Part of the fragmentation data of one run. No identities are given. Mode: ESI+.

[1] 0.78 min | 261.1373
BEGIN PEAKS
122.0238 0.354
141.0667 0.351
145.8903 0.062
164.9186 0.254
173.8091 0.226
182.1415 0.049
183.1023 0.326
185.1345 0.181
187.1491 0.243
197.1286 0.393
198.1671 0.208
225.1231 0.174
243.1348 1.000
END PEAKS

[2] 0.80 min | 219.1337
BEGIN PEAKS
126.0899 0.380
155.1206 0.385
167.0825 0.380
173.1311 1.000
174.1145 0.338
176.1197 0.390
178.9179 0.260
194.9352 0.531
201.1052 0.297
END PEAKS

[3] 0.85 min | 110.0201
BEGIN PEAKS
88.8326 0.046
89.5074 0.237
90.5072 0.293
98.5125 1.000
END PEAKS

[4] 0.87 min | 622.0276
BEGIN PEAKS
129.9455 0.026
157.0878 0.033
227.9114 0.025
229.9236 0.033
248.9104 0.028
248.9802 0.038
255.0956 0.016
269.0017 0.029
269.9321 0.069
270.0042 0.046
270.9515 0.023
274.9330 0.032
287.9498 0.050
289.9446 0.036
351.9749 0.049
353.9421 0.030
385.9970 0.035
393.9691 0.043
394.0073 0.016
394.9777 0.033
396.9546 0.030
399.1309 0.029
413.9818 0.074
415.1225 0.020
415.9790 0.015
430.0422 0.043
437.9674 0.025
477.9932 0.054
483.9983 0.032
494.0127 0.014
540.0039 0.125
540.9296 0.015
546.0441 0.018
550.1994 0.025
558.0195 0.027
622.0280 1.000
END PEAKS

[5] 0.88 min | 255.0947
BEGIN PEAKS
85.1029 0.115
86.1058 0.040
120.0856 0.124
161.0758 0.097
186.1055 0.076
209.1009 0.122
210.0739 0.096
237.1292 0.129
255.0950 1.000
END PEAKS

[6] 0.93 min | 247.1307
BEGIN PEAKS
108.8654 0.064
166.0853 0.266
184.0983 0.220
204.9547 0.121
206.9975 0.372
215.1044 0.064
230.1106 0.227
230.9956 0.064
247.1320 1.000
END PEAKS

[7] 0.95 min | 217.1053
BEGIN PEAKS
113.9660 0.127
135.0822 0.106
217.1057 1.000
END PEAKS

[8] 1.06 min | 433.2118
BEGIN PEAKS
95.8614 0.055
169.1235 0.055
188.0743 0.685
189.0677 0.220
205.0998 1.000
205.9924 0.095
220.7490 0.055
228.0744 0.232
228.1260 0.673
228.2403 0.046
242.1447 0.214
296.1593 0.107
357.1091 0.324
365.0148 0.159
414.0659 0.183
415.8646 0.058
END PEAKS

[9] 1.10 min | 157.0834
BEGIN PEAKS
146.3852 0.052
157.0864 1.000
END PEAKS

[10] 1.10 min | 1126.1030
BEGIN PEAKS
187.9602 0.090
188.0705 0.499
189.0677 0.113
205.0984 1.000
206.1029 0.062
206.1360 0.195
227.0806 0.115
229.2870 0.039
384.1155 0.086
408.8105 0.062
487.3058 0.035
677.9637 0.072
779.8035 0.096
790.0076 0.133
824.8870 0.181
884.3024 0.097
922.0144 0.464
923.0186 0.090
923.4027 0.109
936.3421 0.107
961.9246 0.078
1049.9734 0.090
1067.8464 0.228
END PEAKS

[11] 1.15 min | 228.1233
BEGIN PEAKS
84.0436 0.190
118.0863 0.470
183.1123 0.572
185.1308 0.209
186.9563 0.424
211.1040 0.073
228.1237 1.000
END PEAKS

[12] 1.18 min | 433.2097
BEGIN PEAKS
118.0680 0.162
185.0703 0.212
188.0659 0.588
205.0966 1.000
228.1124 0.154
229.1210 0.140
236.9330 0.179
313.0008 0.096
345.0900 0.049
345.7739 0.049
367.4200 0.049
411.3606 0.063
428.4334 0.049
END PEAKS

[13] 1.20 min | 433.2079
BEGIN PEAKS
159.1077 0.155
188.0463 0.171
188.0718 0.435
205.0977 1.000
228.1274 0.151
250.0676 0.149
253.1089 0.096
350.0315 0.035
389.9636 0.137
416.1635 0.098
END PEAKS

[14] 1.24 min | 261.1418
BEGIN PEAKS
118.0628 0.374
132.1029 1.000
134.1044 0.358
158.0736 0.567
185.0823 0.743
198.1145 0.310
227.0907 0.251
END PEAKS

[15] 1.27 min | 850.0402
BEGIN PEAKS
228.1298 0.286
232.0573 0.286
292.9211 0.164
342.9466 0.193
412.9417 0.223
432.5220 0.089
485.5322 0.071
545.0930 0.334
546.1434 0.186
557.8193 0.201
581.2190 0.067
676.9869 0.219
717.8578 0.297
735.0476 0.156
808.0122 1.000
809.0149 0.268
816.9723 0.305
850.0309 0.112
END PEAKS

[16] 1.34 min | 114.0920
BEGIN PEAKS
85.0640 0.152
95.9728 0.166
114.0916 1.000
END PEAKS

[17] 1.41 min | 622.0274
BEGIN PEAKS
167.9429 0.032
186.9830 0.024
188.0803 0.030
188.9561 0.038
215.0474 0.007
229.9288 0.026
244.9259 0.032
269.9298 0.020
285.9564 0.025
289.9352 0.055
290.9177 0.039
308.9380 0.028
311.9780 0.028
327.9431 0.016
329.9543 0.019
349.9596 0.018
351.9664 0.023
352.0150 0.020
378.8566 0.016
411.9855 0.049
415.0104 0.016
415.9970 0.035
433.1442 0.025
435.9940 0.023
456.0076 0.026
469.1232 0.030
475.9824 0.021
477.9997 0.020
495.9937 0.025
540.0009 0.123
558.0002 0.021
558.0382 0.026
622.0280 1.000
END PEAKS

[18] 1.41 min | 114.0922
BEGIN PEAKS
114.0915 1.000
END PEAKS

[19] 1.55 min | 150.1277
BEGIN PEAKS
119.0871 0.931
150.1287 1.000
END PEAKS

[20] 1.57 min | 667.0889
BEGIN PEAKS
166.9043 0.050
191.9618 0.048
227.9246 0.080
269.9445 0.057
283.1255 0.060
289.9382 0.049
327.9633 0.039
349.9734 0.039
393.9810 0.041
395.1538 0.033
396.9602 0.043
436.1096 0.066
447.9452 0.035
480.4608 0.053
504.7148 0.022
524.1620 0.044
540.0016 0.104
558.0248 0.102
559.0361 0.047
609.1262 0.057
622.0325 1.000
622.1290 0.035
623.0231 0.112
624.0446 0.036
630.2322 0.042
656.8340 0.030
END PEAKS

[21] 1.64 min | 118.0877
BEGIN PEAKS
79.9265 0.055
118.0871 1.000
END PEAKS

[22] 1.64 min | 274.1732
BEGIN PEAKS
107.0715 1.000
144.0678 0.826
159.1106 0.978
187.0965 0.663
189.9957 0.989
198.1049 0.859
219.1727 0.739
231.9994 0.565
251.9882 0.663
254.2509 0.859
255.0020 0.696
END PEAKS

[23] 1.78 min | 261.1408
BEGIN PEAKS
130.0516 0.178
131.0493 0.197
132.1016 1.000
133.1051 0.108
172.9789 0.145
200.0520 0.141
202.0810 0.095
219.1089 0.155
221.1477 0.151
226.1142 0.112
238.9706 0.159
243.1426 0.128
244.1199 0.619
245.0964 0.166
257.2723 0.037
END PEAKS

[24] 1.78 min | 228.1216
BEGIN PEAKS
116.0676 0.274
181.0844 0.161
186.9523 0.330
228.1179 1.000
END PEAKS

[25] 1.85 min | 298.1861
BEGIN PEAKS
103.0384 0.136
124.0306 0.039
133.0873 0.222
139.1443 0.171
143.0524 0.126
163.0861 0.193
175.0949 0.112
199.0844 0.163
222.1530 0.077
236.1040 0.177
239.2335 0.199
241.1015 0.057
253.1322 1.000
254.1324 0.104
257.2444 0.390
258.2542 0.102
275.2719 0.126
277.8448 0.041
279.0954 0.171
283.1762 0.211
284.1348 0.081
291.1952 0.079
296.1346 0.132
298.1864 0.402
END PEAKS

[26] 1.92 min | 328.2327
BEGIN PEAKS
106.0503 0.076
134.0431 0.021
160.0981 0.066
194.0883 0.091
195.1060 0.072
229.8723 0.044
230.1081 0.075
239.1512 0.021
247.1219 0.082
251.0004 0.055
268.8504 0.071
283.1746 1.000
283.3264 0.059
284.1741 0.204
310.1254 0.128
310.1791 0.091
311.1028 0.070
311.1783 0.030
313.1822 0.151
328.2350 0.833
END PEAKS

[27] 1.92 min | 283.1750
BEGIN PEAKS
89.0660 0.502
98.0253 0.265
106.0532 0.080
120.0627 0.185
124.0779 0.226
133.0887 1.000
171.1153 0.338
176.1280 0.251
177.1132 0.516
225.0697 0.289
240.1492 0.296
END PEAKS

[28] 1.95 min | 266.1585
BEGIN PEAKS
129.1045 0.146
132.1000 0.154
195.1293 0.250
205.0891 0.217
213.0992 0.258
233.1464 0.052
238.1319 0.159
238.1589 0.165
249.0356 0.206
249.2682 0.220
266.1590 1.000
END PEAKS

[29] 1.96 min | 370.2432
BEGIN PEAKS
86.1052 0.640
114.0837 0.410
142.0197 0.532
160.0944 0.769
182.0819 0.604
187.1029 0.259
198.2517 0.129
207.0959 0.360
208.0267 0.547
228.1321 0.431
229.0172 0.626
250.1076 0.374
267.0451 0.446
269.0951 0.619
283.1827 0.554
287.9534 0.597
306.0546 0.288
322.1336 0.611
323.2217 0.395
324.0776 0.295
324.1729 0.288
325.1900 0.662
348.2151 0.331
351.0047 0.705
354.2175 1.000
359.1703 0.101
368.1683 0.583
END PEAKS

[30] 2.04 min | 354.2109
BEGIN PEAKS
114.0878 0.119
121.0686 0.092
140.0708 0.091
142.9447 0.100
158.1028 0.107
160.0953 0.328
179.1738 0.024
183.0914 0.133
191.0910 0.099
204.1226 0.180
208.0966 0.089
223.1194 0.100
248.1514 0.051
254.0661 0.059
282.1851 0.089
292.1742 0.213
295.9688 0.043
310.1839 1.000
311.1944 0.245
313.2848 0.045
334.1364 0.071
336.2012 0.115
336.9922 0.080
354.2154 0.308
END PEAKS

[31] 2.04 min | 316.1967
BEGIN PEAKS
87.0460 0.640
89.0587 0.351
103.0434 0.178
112.1143 0.206
131.0610 0.338
131.0780 0.661
133.0891 0.225
147.0609 0.295
156.0740 0.295
159.0672 0.299
175.0957 0.526
176.0990 0.203
177.1104 0.332
196.1326 0.169
199.1822 0.148
216.1292 0.197
252.1164 0.243
263.1478 1.000
264.1592 0.191
265.2394 0.095
293.8275 0.157
297.1515 0.428
298.1537 0.382
298.1973 0.341
END PEAKS

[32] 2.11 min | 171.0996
BEGIN PEAKS
144.0986 0.097
148.0205 0.136
162.9591 0.021
171.0986 1.000
END PEAKS

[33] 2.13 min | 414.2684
BEGIN PEAKS
132.1039 0.049
136.0616 0.036
155.8155 0.009
162.0511 0.031
189.0721 0.036
211.1476 0.032
220.1573 0.081
228.1226 0.113
245.1604 0.032
264.1788 0.076
266.8143 0.007
281.1021 0.097
282.1924 0.033
283.1265 0.027
291.2039 0.024
293.1740 0.009
298.1080 0.039
326.8743 0.045
351.6999 0.025
355.9633 0.026
368.1935 0.027
369.2062 0.040
395.2055 0.036
396.1248 0.052
397.1779 0.029
399.1968 0.030
401.2114 0.061
410.2289 0.053
412.1925 0.031
414.2677 1.000
END PEAKS

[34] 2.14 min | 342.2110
BEGIN PEAKS
103.0404 0.172
141.0529 0.086
165.2121 0.029
167.0857 0.136
171.0980 0.118
173.8508 0.030
175.1403 0.075
188.0095 0.112
196.1237 0.126
199.1741 0.117
209.0112 0.096
225.1283 0.093
250.9483 0.121
251.1413 0.144
257.3135 0.029
277.9809 0.062
279.1464 0.174
295.1999 0.126
297.1570 0.931
323.1206 0.177
326.2053 0.077
326.6722 0.131
327.2253 0.032
335.8497 0.219
340.1453 0.109
342.2115 1.000
END PEAKS

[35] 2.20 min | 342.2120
BEGIN PEAKS
90.0645 0.179
133.0863 0.360
162.1796 0.103
175.0951 0.158
198.1053 0.108
234.0043 0.179
235.1165 0.330
242.1817 0.078
259.0082 0.163
259.1039 0.170
279.1429 0.275
279.9872 0.128
280.1098 0.133
280.8330 0.039
283.1760 0.119
297.1606 0.548
298.1652 0.167
307.0082 0.193
311.1548 0.083
312.0866 0.041
324.1671 0.138
324.2044 0.108
327.2059 1.000
327.7906 0.039
340.2299 0.101
342.2098 0.684
END PEAKS

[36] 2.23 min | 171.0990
BEGIN PEAKS
131.0721 0.118
171.1003 1.000
END PEAKS

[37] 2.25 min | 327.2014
BEGIN PEAKS
89.0608 0.054
106.0472 0.051
120.0824 0.095
133.0843 0.462
134.0879 0.030
154.1179 0.051
161.0697 0.024
177.1102 0.291
195.1211 0.088
211.1396 0.048
221.1333 0.043
237.1385 0.030
239.0638 0.061
254.1924 0.046
279.1287 0.022
283.1725 0.033
285.2681 0.035
325.1490 0.017
327.2019 1.000
END PEAKS

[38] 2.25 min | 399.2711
BEGIN PEAKS
102.0559 0.049
116.0370 0.020
116.0679 0.067
160.0982 0.149
190.1073 0.054
204.1241 0.106
205.1284 0.071
220.1612 0.029
229.1739 0.033
230.0744 0.070
243.1105 0.047
248.1465 0.068
249.1372 0.034
250.9815 0.027
264.1852 0.050
284.1625 0.049
308.1367 0.035
317.1561 0.038
326.2066 0.103
336.1977 0.125
337.1748 0.037
337.2182 0.024
352.1844 0.113
354.2129 1.000
355.0915 0.054
355.1694 0.058
355.2150 0.166
370.2353 0.020
377.1983 0.026
378.1696 0.061
382.2159 0.038
388.1693 0.030
393.2617 0.032
397.1410 0.032
399.2674 0.047
END PEAKS

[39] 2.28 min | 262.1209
BEGIN PEAKS
116.0716 0.225
120.0757 0.286
130.0526 0.193
133.1027 0.282
173.1146 0.242
177.1281 0.202
185.1171 0.157
216.1123 0.390
217.1203 0.108
221.1189 0.305
225.1500 0.160
244.1351 0.181
245.2012 0.228
262.1205 1.000
END PEAKS

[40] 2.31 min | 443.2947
BEGIN PEAKS
160.0976 0.129
185.1246 0.117
190.1053 0.069
193.0606 0.187
204.1224 0.203
232.1377 0.120
233.1139 0.110
245.1601 0.146
248.1468 0.417
292.0946 0.110
292.1769 0.229
320.1622 0.084
336.2016 0.094
345.2355 0.120
370.2467 0.136
380.2265 0.261
398.2354 1.000
399.2346 0.192
400.2460 0.179
426.1937 0.117
441.2482 0.074
END PEAKS

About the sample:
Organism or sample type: Homo sapiens
Acquired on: maXis
Preparation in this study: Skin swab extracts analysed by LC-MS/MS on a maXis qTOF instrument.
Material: skin swab extract
Dataset: skin swabs
Tags: skin swabs, lesions
Repository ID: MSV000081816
